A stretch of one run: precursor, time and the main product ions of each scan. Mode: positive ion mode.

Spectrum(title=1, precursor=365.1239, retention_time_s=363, mz=[141.8803,149.0234,156.0931,204.0048,239.1318,263.1307,280.1571,281.1807,282.9055,283.9275,311.1277,314.1119,317.2132,318.9099,319.1836,325.1396,331.6888,334.0455,339.1210,341.1987,345.2844,347.1917,349.1935,355.1959,362.6695,363.1524,363.2556], y=[83,81,71,63,60,100,40,60,92,33,88,65,62,52,69,85,63,42,69,71,92,65,50,77,46,63,83])

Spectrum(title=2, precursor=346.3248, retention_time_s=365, mz=[125.0950,134.0518,157.0919,164.0779,184.2230,193.0907,193.1322,194.9037,197.1134,203.0508,208.9986,213.1422,220.2085,254.0510,268.3055,281.3276,282.2732,293.2814,298.2979,299.3093,303.1783,310.3110,312.3155,324.1382,327.0581,328.3211,329.1527,329.3230], y=[32,30,26,31,30,25,29,29,28,25,41,26,31,38,30,36,25,27,25,26,40,67,36,33,25,100,25,31])

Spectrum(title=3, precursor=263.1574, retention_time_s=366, mz=[105.0651,134.9173,135.8205,146.1028,162.0953,163.1436,214.7550,222.1473,230.9423,240.1948,247.1322,261.0685,261.1028], y=[18,15,13,20,21,28,30,26,8,29,26,9,100])

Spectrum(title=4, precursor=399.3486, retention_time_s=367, mz=[93.0675,99.0476,102.0894,107.0841,123.0088,123.1170,149.0086,197.0489,212.0565,225.0815,239.2392,267.0904,281.2461,289.7044,296.2929,296.3515,297.2990,331.2209,331.3658,352.3271,354.1609,357.1528,358.1434,379.3017,382.3468,397.1716,397.2708,399.3495], y=[12,14,12,13,12,15,17,16,16,12,11,15,28,12,100,11,20,14,14,13,14,21,12,12,12,12,12,37])

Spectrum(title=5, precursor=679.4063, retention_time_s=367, mz=[151.1176,169.0195,171.0985,198.0700,267.1327,337.1063,340.1733,351.1305,352.1303,357.1562,363.1353,365.1316,366.1366,405.2685,423.2620,431.3134,448.2714,454.2200,464.2002,491.3152,493.2564,505.3666,541.3179,545.2100,661.5596,677.3710,677.4394,679.4114], y=[25,25,23,27,22,39,26,38,22,24,23,34,22,24,24,22,22,23,32,25,35,22,22,22,27,100,30,73])

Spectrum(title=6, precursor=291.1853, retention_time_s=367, mz=[163.1077,165.9671,175.0601,193.1402,207.1121,211.9840,218.1955,220.9382,250.2423,265.2201], y=[46,52,49,55,14,48,48,70,46,100])

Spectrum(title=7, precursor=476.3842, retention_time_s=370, mz=[119.0829,158.1114,210.1483,235.0499,243.1374,283.2587,284.0484,286.2768,289.0753,291.0175,293.0208,294.9421,295.1575,304.1635,315.1854,387.1770,392.1470,400.7265,401.2286,407.5002,418.2128,418.3228,423.1524,424.3733,432.7209,439.2538,474.2965,474.3289], y=[65,82,82,96,67,63,83,65,65,80,59,82,76,67,100,61,63,65,89,72,80,67,65,63,85,96,72,82])

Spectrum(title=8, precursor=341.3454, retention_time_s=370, mz=[105.0346,111.1151,151.0714,159.0739,163.0801,222.1355,225.1507,231.2056,245.1277,249.9123,253.0813,296.2937,297.2985,298.6935,298.9790,307.0619,307.1979,308.2978,323.2182,323.2504,335.9145,339.1103,339.1836,339.2106,339.2500,339.2971,341.3505], y=[20,7,19,23,20,20,24,21,31,21,27,22,13,20,22,28,19,21,3,19,13,20,26,17,40,17,100])

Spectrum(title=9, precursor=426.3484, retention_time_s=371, mz=[240.9821,242.0120,291.1328,307.2521,308.2666,309.2629,317.2061,326.3026,332.1530,349.1712,353.4015,357.0965,357.1568,358.1354,358.1638,359.2700,365.2287,369.1460,375.1660,380.4234,391.2368,395.8525,399.3489,409.2617,423.1767,424.1681,424.3485,426.3520], y=[13,18,12,15,11,10,11,6,14,16,17,10,11,14,15,14,9,15,10,13,9,11,12,12,13,12,12,100])

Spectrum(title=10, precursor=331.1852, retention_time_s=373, mz=[85.9088,97.0024,148.1161,157.0919,159.0111,202.0905,210.0877,224.0738,235.1688,245.0311,253.2081,261.1136,273.1556,284.1624,289.1497,291.1941,293.2184,307.1630,313.1826,314.1820,314.8180,314.8816,315.0582,329.1772], y=[21,45,8,41,39,30,39,10,35,28,22,22,56,30,39,30,40,26,100,36,14,26,17,33])

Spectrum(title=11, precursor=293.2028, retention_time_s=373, mz=[92.0528,109.1018,135.0770,151.1105,169.0457,193.1240,221.1606,232.0750,236.1404,275.1890,291.1058,291.2014], y=[51,52,47,55,55,47,43,49,38,25,39,100])

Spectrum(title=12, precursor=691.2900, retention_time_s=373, mz=[83.8678,156.1454,174.1846,191.1322,192.0744,193.1240,197.0912,222.1562,243.1156,247.1480,321.1782,357.1430,365.1300,396.6727,409.1652,415.2346,435.2292,437.2662,463.3268,498.3051,507.7058,515.3132,535.7394,555.2158,607.3494,627.2975,658.8862,676.4539], y=[38,31,31,29,40,40,34,35,35,36,30,100,42,37,34,46,30,30,31,37,46,31,34,34,41,30,30,37])

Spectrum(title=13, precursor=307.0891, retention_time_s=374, mz=[105.0386,124.9192,133.0994,139.0450,151.9582,163.0744,163.1334,164.0815,167.0769,169.0870,171.8571,179.1074,202.8721,213.1363,245.1930,248.3100,264.2101,265.1816,268.2109,280.0605,287.1831,291.1878,303.6988,305.1047,305.1453,305.1674,305.2075,307.0920], y=[18,12,18,19,15,73,15,16,13,24,13,14,15,14,15,12,13,16,16,13,18,16,14,21,21,15,18,100])

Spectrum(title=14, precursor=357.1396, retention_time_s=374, mz=[148.0604,163.0800,164.8129,179.8006,213.0491,229.1883,234.8910,245.1431,251.2354,263.2437,268.0447,269.2517,271.1624,283.0695,283.0997,283.1499,296.2834,300.8194,313.1849,313.2236,314.1847,332.1928,334.1910,338.3371,340.2912,355.1514,355.2422,355.3685], y=[34,37,25,41,28,30,29,27,35,21,26,30,26,25,30,43,22,25,22,31,54,34,28,26,28,100,44,30])

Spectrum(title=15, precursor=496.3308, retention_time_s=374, mz=[74.9052,104.1044,111.0752,124.9992,184.0744,224.9624,232.0870,242.1297,263.1210,281.2375,336.2207,340.1591,359.2624,380.1167,383.3872,414.2980,415.0965,443.7073,448.1329,469.3394,471.1176,478.3360,492.8152,493.2616,493.3141,494.2685,494.3275,494.4071], y=[48,68,56,83,65,61,61,44,51,58,53,53,63,62,45,53,52,76,48,61,61,97,46,48,100,97,49,53])

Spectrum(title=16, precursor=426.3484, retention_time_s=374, mz=[96.0852,134.1278,155.1000,181.0571,193.1654,197.9638,207.9094,240.9851,243.2552,276.8091,282.0525,284.7967,286.1721,292.8469,296.2114,307.2640,308.1578,315.1958,357.1389,358.1582,359.1568,369.1398,376.1960,377.1424,398.1724,400.6704,405.1559,410.3979], y=[32,29,33,36,50,50,39,40,30,35,30,32,36,32,37,100,33,48,50,34,33,32,51,34,38,50,48,46])

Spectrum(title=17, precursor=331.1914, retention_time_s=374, mz=[105.0692,149.0598,177.0331,233.0887,239.1287,246.1476,253.2104,263.1598,273.1456,288.1587,289.1638,289.9149,294.2655,313.1837,313.2377,313.2729,314.1790,314.6730,315.2064,329.1677,329.2068,329.2393,331.1876], y=[23,26,28,39,17,28,42,17,17,39,37,14,39,83,30,14,27,11,23,41,20,25,100])

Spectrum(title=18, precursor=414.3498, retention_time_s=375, mz=[97.1023,150.9686,213.1667,253.1508,261.2068,262.0019,264.0678,281.2575,292.1287,294.1631,295.2614,295.2873,296.2642,316.9934,322.2454,355.1305,355.1564,357.0890,357.1512,357.1868,357.2131,359.1379,373.1371,380.7106,395.3220,398.2558,404.2880,412.3472], y=[83,55,66,83,52,98,52,69,53,86,100,71,76,55,57,78,81,69,64,62,66,74,57,74,64,52,86,98])

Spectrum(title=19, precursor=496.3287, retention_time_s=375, mz=[102.1419,104.1071,124.8991,124.9993,127.9516,163.1792,184.0768,234.0682,240.0314,252.9292,265.3242,265.9049,275.2054,293.9379,313.1462,375.8409,407.1706,413.4356,435.5239,448.1583,449.1490,453.1566,455.7746,471.1436,478.3370,491.1774,494.3291,494.7524], y=[46,100,57,53,42,44,100,58,51,47,43,58,46,43,47,86,59,49,52,49,44,48,60,65,60,47,46,47])

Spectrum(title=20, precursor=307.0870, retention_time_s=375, mz=[135.9643,163.0750,164.0753,191.0413,245.1961,259.1585,264.0775,289.1593,291.1838,305.1395,305.1639,305.2019,305.2473], y=[56,24,43,52,55,35,40,43,44,52,48,100,39])

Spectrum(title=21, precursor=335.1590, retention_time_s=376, mz=[125.8508,199.0126,223.0975,253.2146,255.2261,257.0450,267.0290,289.1699,291.1396,291.1702,293.2081,296.0231,316.1046,333.2133], y=[61,10,55,100,32,43,31,66,64,44,41,48,54,77])

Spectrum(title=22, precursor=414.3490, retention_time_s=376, mz=[87.9575,120.0535,171.1430,229.0497,240.7905,253.1350,255.2325,257.2780,264.1908,293.1331,295.2653,296.2642,356.1569,357.1373,361.8664,393.1919,397.2548,399.1620,408.9919,411.3339,411.7578,412.2426,412.4528,414.3549], y=[6,17,9,16,24,5,12,10,19,16,41,27,10,17,10,16,19,13,8,15,16,9,17,100])

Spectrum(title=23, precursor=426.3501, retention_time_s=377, mz=[109.1021,125.0950,141.1228,156.8450,182.1112,188.0955,209.1195,227.1350,267.1104,283.1583,287.0517,307.2581,308.2627,316.7030,322.3130,323.3183,325.3435,328.8640,359.2210,359.9230,380.8933,389.2828,406.1713,409.2698,410.1521,411.1564,424.2255,424.2748], y=[55,63,53,67,66,46,47,47,71,47,47,45,47,57,100,49,47,51,46,49,54,54,45,45,62,55,57,50])

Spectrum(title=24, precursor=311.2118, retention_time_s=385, mz=[116.0594,135.1140,147.1730,157.8812,167.1079,200.1684,202.1274,226.0804,263.1987,269.1931,283.2607,294.3101,301.3687,307.8855,309.2406], y=[49,49,51,27,49,48,58,40,68,66,52,59,40,30,100])

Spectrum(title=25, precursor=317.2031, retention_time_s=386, mz=[105.0353,149.0559,161.1339,195.0984,205.1294,220.7671,220.8795,221.8419,227.2041,237.0620,238.1880,241.0254,263.8416,271.1724,275.1758,276.1209,294.2111,298.7416,305.1466,307.1944,315.1465,315.1972,315.3523,317.2061], y=[17,11,13,15,10,8,8,5,10,10,14,4,9,12,9,13,11,10,8,11,11,14,11,100])

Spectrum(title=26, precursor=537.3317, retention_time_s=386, mz=[151.1081,193.1240,193.1600,201.1693,243.8797,244.1471,255.2517,261.1127,270.1410,275.1989,277.1703,291.2281,349.2309,361.2459,362.1809,369.2528,376.2657,379.2521,392.7226,476.2989,480.2599,483.4274,496.3610,517.3530,535.1454,535.2961,535.3802,537.3393], y=[12,11,13,11,18,12,13,14,11,17,16,17,16,14,14,11,11,11,16,13,11,11,12,10,11,13,16,100])

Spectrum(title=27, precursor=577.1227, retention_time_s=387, mz=[129.0731,131.0911,149.0274,175.0342,185.1347,193.0501,194.0560,209.1167,220.0610,235.1362,263.1310,293.1640,293.2118,323.9630,341.0750,343.0766,365.1352,366.1378,367.1392,399.1941,467.1649,548.7024,551.5173,554.1520,574.3675,575.1882,575.3385,575.3744], y=[28,29,69,40,34,61,37,29,33,100,44,43,33,31,39,29,95,31,29,44,32,30,30,42,37,33,36,40])

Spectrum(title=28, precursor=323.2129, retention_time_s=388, mz=[111.1298,121.0544,121.0982,122.8391,181.9608,182.1568,187.1440,223.1719,243.0690,267.2795,285.1395,285.2840,304.1182,305.2369,305.2821,309.2769,310.7101,319.7778,321.2189,321.2544], y=[76,76,63,76,91,83,61,67,80,80,87,30,78,72,26,83,43,100,67,87])

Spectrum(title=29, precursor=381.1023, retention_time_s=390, mz=[87.9872,105.0303,124.0508,157.0094,217.0359,223.1211,228.2069,233.0368,253.1190,262.2144,263.1563,279.0652,281.2072,286.2191,302.7415,320.1086,340.1919,363.1469,364.0198,366.2713,379.2377,379.2710,381.1072], y=[18,15,17,19,18,23,24,14,7,3,16,14,7,20,9,21,16,20,15,13,11,17,100])

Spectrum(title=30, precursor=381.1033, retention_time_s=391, mz=[105.0303,189.1312,270.3401,279.1982,313.1952,326.8166,328.0591,342.1844,357.2128,359.2130,378.3063,378.8098,379.2426,379.2825,381.1063], y=[13,21,15,20,13,22,12,14,15,17,15,11,17,4,100])

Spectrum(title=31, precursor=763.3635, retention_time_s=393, mz=[94.0745,100.9844,129.1249,139.0825,146.9845,216.8336,227.1888,240.1361,243.2209,245.8166,252.9924,274.8917,341.2686,342.2646,349.2007,365.1368,372.3492,391.2326,416.3775,419.1732,419.2061,421.2310,422.2325,424.4302,435.2662,440.3260,616.7931,760.4518], y=[5,5,5,5,7,5,6,5,7,5,5,6,31,12,7,29,7,6,6,6,8,100,14,6,5,6,6,6])

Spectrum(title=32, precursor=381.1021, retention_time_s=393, mz=[100.8585,128.0709,152.1078,193.9656,241.1210,242.1110,305.2367,321.1850,323.2214,323.8192,326.3707,337.2432,339.1905,356.2205,361.2304,365.1258,379.1509], y=[54,75,29,83,100,85,75,73,67,27,31,85,27,31,75,88,71])

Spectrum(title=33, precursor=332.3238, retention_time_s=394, mz=[91.0509,115.8792,119.0848,151.1445,222.1528,240.2676,264.7373,277.2161,279.2346,293.0543,309.0559,312.3256,313.2654,314.1996,317.2729], y=[66,55,68,91,50,100,70,57,66,25,54,16,59,54,43])

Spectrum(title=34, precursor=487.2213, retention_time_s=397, mz=[142.9393,161.0983,221.0271,242.9818,255.9704,259.0878,280.0102,283.2769,313.2867,315.0471,319.0588,366.1552,383.1598,383.1853,401.1673,402.3650,404.3596,406.1765,418.6925,419.1840,421.7771,424.1717,442.1856,444.1933,474.2587,484.3080,485.2926,485.3232], y=[48,71,63,49,52,54,54,60,60,51,68,63,51,65,100,65,71,76,60,76,63,66,52,54,68,90,71,52])

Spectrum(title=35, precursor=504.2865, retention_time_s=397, mz=[95.0868,102.0915,102.1176,108.0129,109.0497,129.0683,143.0942,220.0753,230.0596,272.7935,284.2727,299.0095,311.3311,312.2870,315.1531,331.0363,337.4112,363.2227,371.1687,377.0917,380.3089,401.1721,420.2089,440.1729,441.1573,458.1584,465.5479,502.2782], y=[52,53,67,63,54,60,70,49,57,66,60,60,51,57,56,65,78,71,100,57,56,51,51,56,61,54,54,51])

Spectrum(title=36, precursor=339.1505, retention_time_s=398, mz=[109.0311,117.9020,137.0502,142.9372,146.1460,146.8688,187.0241,195.0982,197.0463,221.1237,237.1629,253.1792,259.1649,269.8595,272.8857,274.1234,293.2114,296.1189,297.1301,301.1347,306.3087,311.1171,311.9814,324.2421,324.3300,326.7233,337.1046,337.2311], y=[21,22,22,21,25,23,26,20,27,24,22,29,23,22,23,19,32,21,21,51,18,25,23,20,26,26,100,39])

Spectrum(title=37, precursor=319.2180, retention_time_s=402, mz=[116.9724,126.9516,176.0677,178.8091,202.1498,205.1263,285.2267,297.0854,300.9021,301.2133,302.2328,311.7458,315.0685,317.1067,317.2065,317.2343], y=[45,52,67,38,40,15,53,53,10,56,37,71,60,15,100,53])

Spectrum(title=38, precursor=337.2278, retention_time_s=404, mz=[93.0696,95.0481,97.0651,133.0880,142.9350,150.1335,165.1403,168.0044,168.9732,193.0853,207.0971,214.8805,269.1539,291.1532,292.2071,295.1575,297.1749,298.2876,319.2657,321.0890,335.1707,335.2196,335.2836], y=[25,77,84,77,64,68,34,70,82,75,71,79,64,64,62,80,84,50,73,100,64,79,75])

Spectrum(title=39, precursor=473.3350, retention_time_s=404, mz=[121.1004,133.0995,194.1598,200.1402,205.1037,227.1260,232.1265,244.0195,246.9008,263.0437,289.7931,291.2552,292.1390,307.1944,337.2362,339.1576,384.1165,386.1945,389.2553,392.1823,399.9459,426.1998,439.2328,453.3517,459.3723,471.2259,471.3112,471.3432], y=[85,57,62,92,68,60,91,79,60,60,79,79,53,64,77,100,55,87,87,57,62,74,68,62,57,66,72,75])

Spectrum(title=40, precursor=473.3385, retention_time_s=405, mz=[147.1176,158.9586,168.1078,223.1722,285.1500,311.2581,318.1644,331.2327,337.1964,351.2314,379.7022,385.3505,387.1969,401.4842,405.1495,418.2661,427.3597,431.1535,435.1093,439.3752,447.3671,451.1342,452.2665,453.4073,470.4058,471.2825,471.3326,473.3453], y=[18,19,17,10,15,13,13,16,22,12,8,10,16,12,13,19,11,19,7,10,10,10,18,11,10,10,24,100])

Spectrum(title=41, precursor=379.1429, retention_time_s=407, mz=[105.0692,121.1048,125.0193,129.0414,162.9606,180.1210,245.0653,257.2287,259.2451,264.1941,273.9687,303.0571,311.0366,341.2099,361.6772,363.3090,365.2820,372.2573,377.1039,377.1773,377.2268], y=[72,37,77,54,57,58,34,72,48,48,42,62,100,100,32,57,71,62,49,60,69])

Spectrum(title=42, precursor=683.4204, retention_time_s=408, mz=[123.0466,124.1219,124.9971,131.0842,155.0704,243.1264,257.0993,261.0912,301.2927,318.3274,359.2173,371.1634,419.2309,439.2538,467.3412,566.2016,597.3259,598.3352,605.4156,605.5066,607.6144,619.3113,644.3912,652.8919,657.4311,679.3248,681.3102,681.4385], y=[26,33,25,26,27,32,26,27,37,30,29,100,25,30,27,25,54,28,70,33,27,93,29,28,28,26,43,71])

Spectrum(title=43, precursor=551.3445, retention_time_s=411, mz=[113.1342,127.0341,156.0768,171.0625,197.8017,198.9285,250.1894,254.1433,257.1442,271.1365,287.1528,303.1475,313.1817,331.1710,363.2121,374.3765,405.2455,418.3189,425.2268,455.3460,461.7817,465.2386,473.3326,482.1856,519.8325,545.3601,549.3273,549.3767], y=[42,100,59,48,40,50,43,43,46,38,76,46,43,42,40,50,47,42,41,39,44,44,39,49,42,49,92,39])

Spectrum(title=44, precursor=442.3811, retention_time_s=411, mz=[98.9806,165.1685,205.0013,212.1469,225.1538,254.1433,293.0925,299.2236,309.2772,315.1796,317.1923,319.2444,343.1099,392.2378,396.2133,397.8036,398.2364,399.2110,402.2611,409.2701,425.3359,427.3503,433.8977,435.7778,439.3374,440.1513,440.3100,440.3839], y=[38,34,38,34,31,46,30,32,100,78,32,35,31,30,43,35,33,36,35,44,32,55,33,35,62,30,31,42])

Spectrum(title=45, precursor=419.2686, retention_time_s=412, mz=[105.0329,114.0908,131.0477,164.0472,169.1931,171.0518,171.0700,177.1151,193.1211,243.1185,255.0988,287.1830,297.2536,311.2852,312.2890,317.8586,333.1511,351.3240,354.3261,360.2476,376.1997,378.7441,400.9014,416.3738,416.8012,417.1548,417.2748,417.3737], y=[21,16,21,15,14,18,13,17,17,17,15,15,18,18,19,19,15,16,17,13,15,17,19,63,15,14,17,100])

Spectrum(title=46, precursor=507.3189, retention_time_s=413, mz=[115.0602,129.8247,133.0787,144.0817,155.0901,188.1063,210.1221,218.0223,298.1637,301.1024,309.2743,316.2328,391.8549,403.2840,407.2146,417.1873,420.0991,421.2138,429.1341,430.4056,431.3904,432.3918,468.2909,475.2435,475.3086,481.5557,502.3336,505.2719], y=[46,44,41,44,42,37,39,43,37,44,44,64,40,46,43,38,42,100,43,44,53,45,49,45,38,40,40,44])

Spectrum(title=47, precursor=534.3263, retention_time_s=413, mz=[177.1337,195.9805,245.1368,257.2427,272.1596,278.0024,291.1463,310.2646,311.2997,356.0215,410.1035,468.3182,468.8005,469.8094,478.3639,490.3130,497.2744,508.2931,510.2559,514.3148,517.3570,519.3962,528.2745,531.2980,531.3805,531.8641,532.2940,532.3860], y=[18,14,19,25,16,15,14,16,18,20,17,18,23,20,16,16,15,16,21,14,16,16,15,39,100,38,15,60])

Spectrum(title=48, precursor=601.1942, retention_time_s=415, mz=[133.0833,165.0736,185.0532,189.0465,211.1967,233.0815,234.0985,263.1241,283.1632,283.2068,290.9324,299.2472,307.1627,321.1351,353.2142,381.0834,381.2544,381.9815,424.2663,431.2849,439.1949,470.7590,483.3656,491.3227,526.3229,531.3209,553.9264,585.2360], y=[66,93,93,84,77,79,91,71,100,70,71,66,70,77,71,70,82,80,80,70,79,89,66,68,66,95,71,66])

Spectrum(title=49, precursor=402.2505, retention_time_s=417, mz=[155.1002,191.0387,215.1958,221.1340,254.1590,263.1051,263.2310,265.1397,274.1467,283.2623,286.2280,296.2973,307.1770,318.1998,318.7076,326.7164,328.2256,336.1042,344.1502,344.9556,351.0708,363.1997,379.1010,387.8901,391.2754,399.3072,399.3817,400.3115], y=[64,39,48,38,46,41,41,56,41,71,41,40,46,92,38,44,37,39,49,39,42,75,41,46,59,80,43,100])

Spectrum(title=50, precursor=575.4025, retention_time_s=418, mz=[94.0689,123.0356,153.0546,180.9984,217.1037,218.9405,256.9973,261.1106,279.1223,282.8288,313.2768,366.9084,385.1628,393.2633,401.3643,509.2276,514.9927,516.8055,527.4521,531.7072,542.3320,542.4821,569.1325,570.3439,571.9755,572.3516,573.1328,573.3340], y=[49,51,83,100,67,63,68,57,63,70,59,62,57,59,56,67,49,49,52,62,71,51,65,56,67,60,52,52])

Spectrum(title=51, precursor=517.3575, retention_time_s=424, mz=[133.0696,164.0652,186.0945,234.0774,249.0069,253.2174,311.2547,341.3239,347.1918,349.2457,378.2914,378.7483,385.1871,391.2566,410.3577,431.1860,431.9220,433.1555,456.1614,484.9206,493.7437,497.3635,498.3432,500.2262,512.5833,514.9879,515.3461,515.6204], y=[75,56,69,79,69,72,62,62,72,71,69,61,64,67,66,79,75,56,80,62,64,61,66,69,59,100,62,59])

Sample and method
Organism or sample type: Homo sapiens
Mass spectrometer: maXis
Preparation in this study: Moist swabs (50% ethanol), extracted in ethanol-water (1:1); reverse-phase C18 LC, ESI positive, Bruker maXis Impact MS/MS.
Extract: ethanol-water (1:1)
Material: skin swab
Method: electrospray ionization (positive), C18 reverse phase, maXis Impact
Clinical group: healthy
Study: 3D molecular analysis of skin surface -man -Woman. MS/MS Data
